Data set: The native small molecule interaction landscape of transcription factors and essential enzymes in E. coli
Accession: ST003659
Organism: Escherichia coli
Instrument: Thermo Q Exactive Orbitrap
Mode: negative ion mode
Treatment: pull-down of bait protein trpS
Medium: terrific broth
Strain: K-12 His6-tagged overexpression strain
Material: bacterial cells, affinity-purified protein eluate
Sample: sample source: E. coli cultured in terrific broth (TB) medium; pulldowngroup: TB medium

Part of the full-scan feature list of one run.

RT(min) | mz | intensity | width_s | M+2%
1.11 | 253.938 | 2.4e6 | 13 | -
1.11 | 685.774 | 2.2e6 | 8 | -
1.11 | 652.788 | 2.2e6 | 15 | 37
1.11 | 505.859 | 2.1e6 | 12 | -
1.11 | 402.883 | 2.1e6 | 15 | -
1.11 | 632.792 | 1.9e6 | 11 | -
1.11 | 468.855 | 1.6e6 | 16 | -
1.11 | 738.756 | 1.6e6 | 9 | -
1.11 | 1036.652 | 1.6e6 | 8 | 20
1.11 | 771.742 | 1.5e6 | 8 | -
1.11 | 508.848 | 1.3e6 | 14 | -
1.11 | 758.752 | 1.3e6 | 12 | 24
1.11 | 791.738 | 1.1e6 | 9 | -
1.11 | 574.819 | 1.1e6 | 12 | -
1.11 | 579.809 | 9.9e5 | 11 | -
1.11 | 480.852 | 9.8e5 | 20 | -
1.11 | 467.882 | 9.4e5 | 11 | -
1.11 | 908.705 | 9.2e5 | 11 | -
1.11 | 1014.670 | 9.0e5 | 9 | -
1.11 | 877.706 | 8.8e5 | 8 | -
1.11 | 646.790 | 8.8e5 | 8 | -
1.11 | 844.720 | 8.7e5 | 9 | -
1.11 | 176.975 | 8.4e5 | 12 | -
1.11 | 802.741 | 8.1e5 | 11 | -
1.11 | 897.703 | 8.1e5 | 9 | -
1.11 | 204.970 | 7.9e5 | 19 | -
1.11 | 699.772 | 7.3e5 | 7 | -
1.11 | 720.776 | 6.9e5 | 9 | -
1.11 | 680.784 | 6.8e5 | 11 | -
1.11 | 970.679 | 6.1e5 | 12 | 22
1.11 | 950.684 | 6.1e5 | 8 | -
1.11 | 150.961 | 5.9e5 | 18 | -
1.11 | 310.935 | 5.8e5 | 15 | -
1.11 | 983.670 | 5.7e5 | 7 | -
1.11 | 752.753 | 5.1e5 | 9 | -
1.11 | 526.828 | 5.0e5 | 13 | -
1.11 | 376.906 | 5.0e5 | 15 | -
1.11 | 786.749 | 4.8e5 | 9 | -
1.11 | 270.942 | 4.7e5 | 18 | -
1.11 | 121.031 | 4.7e5 | 13 | -
